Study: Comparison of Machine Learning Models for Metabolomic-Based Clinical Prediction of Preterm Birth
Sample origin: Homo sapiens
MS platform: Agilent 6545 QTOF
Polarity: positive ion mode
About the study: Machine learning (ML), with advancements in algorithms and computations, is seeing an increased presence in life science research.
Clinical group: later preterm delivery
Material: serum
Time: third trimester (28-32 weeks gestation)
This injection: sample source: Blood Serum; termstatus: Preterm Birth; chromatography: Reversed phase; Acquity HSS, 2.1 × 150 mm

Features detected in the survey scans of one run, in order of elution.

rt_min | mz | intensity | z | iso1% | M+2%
7.80 | 263.125 | 7.7e2 | - | - | -
7.81 | 172.169 | 1.2e3 | - | - | -
7.82 | 81.520 | 2.4e3 | - | - | -
7.82 | 349.197 | 3.2e3 | 1 | 16 | -
7.82 | 356.279 | 6.0e2 | - | - | -
7.83 | 242.284 | 1.4e3 | 1 | 21 | -
7.83 | 405.188 | 9.9e2 | - | - | -
7.85 | 483.255 | 2.9e3 | 1 | 24 | -
7.85 | 180.136 | 2.0e3 | - | - | -
7.85 | 667.418 | 7.0e2 | - | - | -
7.85 | 214.253 | 6.3e2 | - | - | -
7.86 | 253.177 | 4.2e3 | 1 | 11 | -
7.86 | 251.125 | 1.6e3 | - | - | -
7.86 | 250.114 | 8.2e2 | - | - | -
7.86 | 443.262 | 6.6e2 | - | - | -
7.86 | 391.208 | 5.4e2 | - | - | -
7.86 | 461.272 | 8.2e2 | 1 | 45 | -
7.86 | 247.167 | 6.5e2 | - | - | -
7.87 | 230.248 | 2.8e3 | 1 | 13 | -
7.87 | 109.101 | 7.1e2 | - | - | -
7.87 | 257.174 | 5.4e2 | - | - | -
7.87 | 411.198 | 2.2e3 | 1 | 20 | -
7.87 | 601.365 | 1.3e3 | 2 | 60 | -
7.87 | 492.319 | 8.4e2 | - | - | -
7.87 | 645.391 | 6.4e2 | 2 | 62 | -
7.87 | 623.880 | 5.6e2 | - | - | -
7.88 | 579.364 | 2.1e3 | - | - | -
7.88 | 431.260 | 1.3e3 | - | - | -
7.88 | 557.841 | 1.1e3 | - | - | -
7.89 | 623.391 | 1.3e3 | - | - | -
7.89 | 486.362 | 5.4e2 | - | - | -
7.90 | 535.339 | 3.3e3 | 1 | 22 | -
7.90 | 557.339 | 1.9e3 | 1 | 23 | -
7.90 | 279.192 | 9.8e2 | - | - | -
7.91 | 513.313 | 2.3e3 | 1 | 19 | -
7.91 | 295.151 | 1.2e3 | - | - | -
7.91 | 579.854 | 9.6e2 | - | - | -
7.91 | 442.336 | 6.7e2 | - | - | -
7.91 | 480.308 | 5.7e2 | - | - | -
7.91 | 554.861 | 5.4e2 | - | - | -
